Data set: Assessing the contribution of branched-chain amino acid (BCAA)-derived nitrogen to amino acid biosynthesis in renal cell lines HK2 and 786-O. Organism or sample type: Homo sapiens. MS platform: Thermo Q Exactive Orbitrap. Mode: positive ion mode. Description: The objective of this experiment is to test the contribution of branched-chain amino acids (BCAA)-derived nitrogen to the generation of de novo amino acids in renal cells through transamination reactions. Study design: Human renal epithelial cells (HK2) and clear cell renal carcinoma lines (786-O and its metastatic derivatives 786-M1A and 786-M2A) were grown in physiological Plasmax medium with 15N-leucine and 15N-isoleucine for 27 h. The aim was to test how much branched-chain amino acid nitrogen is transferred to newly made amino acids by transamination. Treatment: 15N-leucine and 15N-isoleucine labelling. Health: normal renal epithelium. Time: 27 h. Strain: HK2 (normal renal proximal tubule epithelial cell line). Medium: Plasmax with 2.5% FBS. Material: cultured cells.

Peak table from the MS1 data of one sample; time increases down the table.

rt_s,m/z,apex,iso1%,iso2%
1064,324.829,1.6e5,-,-
1064,534.758,1.5e5,-,-
1064,662.730,1.3e5,-,-
1064,230.907,1.3e5,-,-
1064,442.835,1.3e5,-,-
1064,201.109,1.2e5,-,-
1064,702.748,1.0e5,-,-
1065,434.829,1.0e6,-,-
1065,284.875,6.4e5,-,-
1065,366.820,5.0e5,-,-
1065,144.932,5.0e5,-,-
1065,428.795,3.5e5,-,-
1065,80.953,3.2e5,-,-
1065,240.885,3.0e5,-,-
1065,494.766,2.9e5,-,-
1065,352.844,2.8e5,-,-
1065,574.803,2.4e5,-,-
1065,144.935,2.4e5,-,-
1065,680.765,2.3e5,-,-
1065,344.838,2.3e5,-,-
1065,474.847,2.2e5,-,-
1065,414.819,2.2e5,-,-
1065,512.803,2.1e5,-,-
1065,330.863,2.0e5,-,-
1065,618.766,1.8e5,-,-
1065,226.910,1.6e5,-,-
1065,534.784,1.5e5,-,-
1065,144.974,1.4e5,-,-
1065,202.885,1.4e5,-,-
1065,556.766,1.3e5,-,-
1065,144.914,1.2e5,-,-
1065,286.873,9.7e4,-,-
1067,328.865,1.1e6,-,-
1067,98.984,5.5e5,-,-
1067,244.883,4.7e5,-,-
1067,450.803,3.0e5,-,-
1067,324.858,2.8e5,-,-
1067,284.836,2.5e5,-,-
1067,596.784,2.5e5,-,-
1067,472.784,2.0e5,-,-
1067,327.174,1.5e5,-,-
1067,242.877,1.5e5,-,-
1067,430.821,1.4e5,-,-
1067,640.747,1.2e5,-,-
1067,164.897,9.4e4,-,-
1067,436.826,9.4e4,-,-
1067,144.948,9.2e4,-,-
1068,218.895,6.0e5,-,-
1068,202.891,5.6e5,-,-
1068,284.866,4.0e5,-,-
1068,216.867,3.9e5,-,-
1068,96.927,3.1e5,-,-
1068,144.944,2.9e5,-,-
1068,178.873,2.8e5,-,-
1068,428.820,2.6e5,-,-
1068,144.910,2.6e5,-,-
1068,180.903,1.8e5,-,-
1068,300.840,1.4e5,-,-
1068,340.832,1.3e5,-,-
1068,307.860,1.2e5,-,-
1068,255.062,1.2e5,-,-
1068,406.804,1.1e5,-,-
1068,246.881,9.4e4,-,-
1069,260.856,1.4e5,-,-
1069,306.883,1.2e5,-,-
1069,257.135,1.1e5,-,-
1071,219.929,1.3e5,-,-
1071,298.812,1.2e5,-,-
1072,178.902,2.7e5,-,-
1072,245.978,1.1e5,-,-
1072,144.976,1.0e5,-,-
1073,112.931,8.6e4,-,-
1075,364.962,5.2e5,12,93
1075,137.070,1.6e5,-,-
1075,234.869,1.4e5,-,-
1075,243.119,8.6e4,-,-
1076,243.980,7.8e5,-,-
1076,232.039,5.8e5,-,-
1076,198.922,2.9e5,-,-
1076,101.107,8.8e4,-,-
1077,277.094,4.3e5,-,-
1077,368.957,1.8e5,-,-
1077,288.006,1.1e5,-,-
1078,139.049,9.5e4,-,-
1081,332.161,1.7e5,-,-
1084,388.225,1.1e5,-,-
1085,218.186,1.1e5,-,-
1086,122.006,1.2e5,-,-
1086,326.208,1.0e5,-,-
1087,89.107,4.8e5,-,-
1087,96.957,2.9e5,-,-
1089,233.914,3.2e5,-,-
1090,98.984,7.9e5,-,-
1096,272.032,1.7e5,-,-
1098,182.948,1.0e5,-,-
1100,710.216,8.9e4,-,-
1103,137.983,4.3e5,-,-
1106,100.112,9.9e5,-,-
1106,98.984,8.1e5,-,-
1106,160.180,2.5e5,-,-
1112,711.071,8.8e4,-,-
1117,147.168,1.2e5,-,-
1118,158.165,1.7e5,-,-
1121,98.984,8.1e5,-,-
1121,710.501,1.2e5,-,-
1126,618.319,9.1e4,-,-
1128,209.068,9.9e4,-,-
1130,710.787,1.2e5,-,-
1131,98.984,9.2e5,-,-
1133,184.072,2.2e5,-,-
1133,203.222,1.7e5,-,-
1136,706.648,9.1e4,-,-
1143,88.075,9.7e5,-,-
1143,164.066,7.7e5,-,-
1146,212.064,9.6e4,-,-
1147,212.126,9.7e4,-,-
1148,710.074,1.1e5,-,-
1151,710.644,1.5e5,-,-
1152,100.112,8.8e5,-,-
1152,98.984,8.7e5,-,-
1152,618.693,8.8e4,-,-
1153,618.819,1.1e5,-,-
1155,235.153,9.1e4,-,-
1159,709.932,1.2e5,-,-
1159,181.028,8.7e4,-,-
1160,709.788,1.1e5,-,-
1160,618.568,1.0e5,-,-
1161,212.084,1.9e5,-,-
1165,173.080,1.1e5,-,-
1165,212.064,1.1e5,-,-
1170,710.360,9.9e4,-,-
1170,271.142,8.5e4,-,-
1176,139.050,1.5e5,-,-
1176,710.075,1.1e5,-,-
1176,212.128,9.2e4,-,-
1177,88.075,8.8e5,-,-
1177,123.040,8.4e5,-,-
1181,710.643,1.3e5,-,-
1181,618.694,9.7e4,-,-
1184,98.984,8.3e5,-,-
1184,710.787,1.0e5,-,-
1186,212.080,9.5e4,-,-
1188,98.984,8.4e5,-,-
1188,124.043,8.8e4,-,-
1189,223.049,1.4e5,-,-
1193,212.084,2.2e5,-,-
1193,212.125,1.2e5,-,-
1196,710.074,1.3e5,-,-
1198,710.502,9.2e4,-,-
1199,98.984,9.1e5,-,-
1202,146.081,1.1e5,-,-
1203,710.360,1.0e5,-,-
1206,123.040,8.7e5,-,-
1206,618.819,9.4e4,-,-
1207,141.090,2.1e5,-,-
1208,212.105,2.2e5,-,-
1216,82.013,9.2e4,-,-
1216,710.787,8.6e4,-,-
1218,124.041,1.2e5,-,-
1219,166.064,1.4e5,-,-
1219,212.062,1.1e5,-,-
1220,197.016,1.2e5,-,-
1221,98.984,7.9e5,-,-
1224,173.080,1.1e5,-,-
1227,182.023,5.6e5,-,-
1227,104.107,9.1e4,-,-
1228,120.023,1.6e5,-,-
1228,199.179,1.0e5,-,-
1231,236.072,3.1e5,-,-
1234,98.984,8.1e5,-,-
1234,462.145,2.8e5,-,-
1234,124.096,8.9e4,-,-
1236,143.039,9.5e5,-,-
1236,284.196,2.2e5,-,-
1236,166.046,2.2e5,-,-
1236,125.037,1.5e5,-,-
1236,127.111,1.4e5,-,-
1237,119.039,3.3e5,-,-
1237,116.001,1.6e5,-,-
1237,166.974,1.0e5,-,-
1237,132.076,9.2e4,-,-
1238,372.064,2.9e5,-,-
1240,124.042,1.2e5,-,-
1241,163.029,8.5e4,-,-
1242,141.050,2.7e5,-,-
1242,157.028,2.0e5,-,-
1244,709.932,9.7e4,-,-
1245,235.079,4.8e5,-,-
1245,275.103,1.4e5,-,-
1245,165.067,9.8e4,-,-
1246,463.145,1.2e5,-,-
1246,227.127,1.1e5,-,-
1248,216.066,9.1e5,-,-
1248,332.278,3.1e5,-,-
1248,374.061,2.8e5,-,-
1248,193.094,2.2e5,-,-
1249,212.126,1.6e5,-,-
1249,445.163,1.4e5,-,-
1250,139.111,9.6e4,-,-
1251,217.068,9.7e4,-,-
1253,98.984,8.0e5,-,-
1253,212.084,2.4e5,-,-
1253,304.229,1.2e5,-,-
1253,171.137,1.1e5,-,-
1253,376.058,9.3e4,-,-
1253,145.018,9.0e4,-,-
1257,140.997,2.2e5,-,-
1258,152.128,1.6e5,-,-
1258,212.108,9.3e4,-,-
1259,306.253,3.2e5,-,-
1259,236.896,9.8e4,-,-
1261,289.226,1.2e5,-,-
1262,256.058,1.3e5,-,-
1263,236.112,3.4e5,-,-
1263,196.080,3.1e5,-,-
1263,132.101,1.1e5,-,-
1264,213.093,1.9e5,-,-
1264,199.179,1.2e5,-,-
1266,195.087,4.7e5,-,-
1266,202.068,1.4e5,-,-
1266,244.153,1.0e5,-,-
1266,304.232,1.0e5,-,-
1266,114.055,1.0e5,-,-
1266,164.091,8.9e4,-,-
1266,155.046,8.8e4,-,-
1267,227.102,1.7e5,-,-
1267,212.062,1.2e5,-,-
1268,98.984,1.0e6,-,-
1268,215.163,1.8e5,-,-
1268,100.039,1.3e5,-,-
1270,304.265,1.3e5,-,-
1270,556.439,1.3e5,-,-
1271,212.103,2.1e5,-,-
1271,348.027,1.8e5,-,-
1271,143.106,1.6e5,-,-
1271,173.081,1.5e5,-,-
1271,614.481,1.3e5,-,-
1271,304.261,9.6e4,-,-
1271,212.124,8.8e4,-,-
1272,468.388,2.1e5,-,-
1272,343.294,9.8e4,-,-
1272,126.052,9.8e4,-,-
1274,570.455,1.8e5,-,-
1274,252.178,9.7e4,-,-
1274,584.471,9.5e4,-,-
1275,112.120,3.0e5,-,-
1275,526.429,2.5e5,38,-
1275,540.445,1.6e5,-,-
1275,260.185,1.3e5,-,-
1275,406.221,1.2e5,-,-
1275,271.200,1.2e5,-,-
1276,88.075,1.1e6,-,-
1276,482.403,4.0e5,26,-
1276,424.361,2.8e5,27,-
1276,332.161,2.1e5,-,-
1276,330.216,9.1e4,-,-
1276,187.143,8.9e4,-,-
1276,188.091,8.6e4,-,-
1277,232.190,5.5e5,-,-
1277,251.174,4.3e5,-,-
1277,496.419,1.7e5,-,-
1277,159.065,1.6e5,-,-
1277,256.174,1.4e5,-,-
1279,316.187,9.3e5,19,-
1279,260.221,5.9e5,18,-
1279,438.377,4.6e5,25,-
1279,106.086,2.6e5,-,-
1279,282.203,2.1e5,-,-
1279,254.173,2.0e5,-,-
1279,172.133,2.0e5,-,-
1279,227.174,8.7e4,-,-
1280,98.984,1.1e6,-,-
1280,394.351,4.7e5,21,-
1280,380.336,3.0e5,28,-
1280,452.393,2.6e5,-,-
1280,220.132,2.1e5,-,-
1280,85.051,1.8e5,-,-
1280,154.122,1.7e5,-,-
1280,161.095,1.7e5,-,-
1280,313.189,1.5e5,-,-
1280,234.184,1.2e5,-,-
1280,212.164,1.1e5,-,-
1280,118.086,1.1e5,-,-
1280,213.184,9.4e4,-,-
1280,194.153,8.8e4,-,-
1280,252.158,8.8e4,-,-
1281,130.966,1.4e5,-,-
1281,327.027,1.1e5,-,-
1281,226.179,1.0e5,-,-
1281,294.205,1.0e5,-,-
1281,111.080,9.3e4,-,-
1282,336.309,2.3e5,-,-
1282,264.252,1.0e5,-,-
1282,173.091,9.9e4,-,-
1282,327.023,9.6e4,-,-
1282,224.164,9.1e4,-,-
1284,230.247,1.4e5,-,-
1285,350.325,3.3e5,25,-
1285,408.367,3.1e5,21,-
1285,326.208,2.2e5,-,-
1285,247.226,1.2e5,-,-
1285,319.283,9.0e4,-,-
1285,228.083,8.6e4,-,-
1286,290.185,3.5e5,23,-
1286,364.341,2.0e5,-,-
1286,123.964,8.9e4,-,-
1288,338.265,7.8e5,19,-
1288,258.278,2.3e5,-,-
1288,238.179,2.0e5,-,-
1288,209.164,1.6e5,-,-
1288,278.210,9.9e4,-,-
1288,235.180,9.0e4,-,-
1289,244.226,2.6e5,-,-
1289,306.299,1.4e5,-,-
1289,292.283,1.1e5,-,-
1289,289.272,1.1e5,-,-
1289,366.297,9.6e4,-,-
1290,205.085,2.0e5,-,-
1290,301.140,1.6e5,-,-
1290,208.169,1.3e5,-,-
1292,344.314,1.9e5,-,-
1293,98.984,9.5e5,-,-
1293,272.257,1.7e5,-,-
1293,150.026,1.2e5,-,-
1293,315.252,1.2e5,-,-
1293,196.169,1.1e5,-,-
1293,179.106,1.1e5,-,-
1294,180.101,1.5e5,-,-
1294,221.153,1.1e5,-,-
1295,88.075,9.2e5,-,-
1295,200.200,2.7e5,-,-
1295,247.179,9.1e4,-,-
1297,222.184,1.2e5,-,-
1298,202.179,3.6e5,-,-
1299,306.245,8.7e4,-,-
1301,220.169,8.4e5,17,-
1301,228.231,1.4e5,-,-
1303,121.966,1.8e5,-,-
1305,419.314,1.6e5,-,-
1305,144.977,9.2e4,-,-
1307,447.345,8.9e4,-,-
1312,100.112,1.1e6,-,-
1314,83.060,1.1e6,-,-
1314,181.169,1.3e5,-,-
1314,144.987,1.0e5,-,-
1314,139.122,9.4e4,-,-
1326,372.231,3.8e5,27,-
1326,385.316,9.3e4,-,-
1344,98.984,7.9e5,-,-
1345,144.987,1.0e5,-,-
1351,98.984,7.8e5,-,-
1354,144.976,8.8e4,-,-
1357,98.984,7.4e5,-,-
1368,358.215,1.7e5,34,-
1377,315.299,1.6e5,-,-
1385,144.987,8.9e4,-,-
1392,144.976,9.8e4,-,-
1405,98.984,7.5e5,-,-
1407,212.085,1.0e5,-,-
1411,124.087,1.1e6,-,-
1411,144.976,8.9e4,-,-
1415,304.298,9.7e5,22,-
1415,98.984,7.6e5,-,-
1415,144.987,9.1e4,-,-
1420,212.127,8.8e4,-,-
1442,144.976,9.9e4,-,-
1445,98.984,6.9e5,-,-
1448,212.085,9.5e4,-,-
1450,144.976,1.0e5,-,-
1460,98.984,6.9e5,-,-
1467,98.984,6.4e5,-,-
1474,144.987,9.1e4,-,-
1477,98.984,6.7e5,-,-
1478,144.987,8.8e4,-,-
1490,98.984,6.1e5,-,-
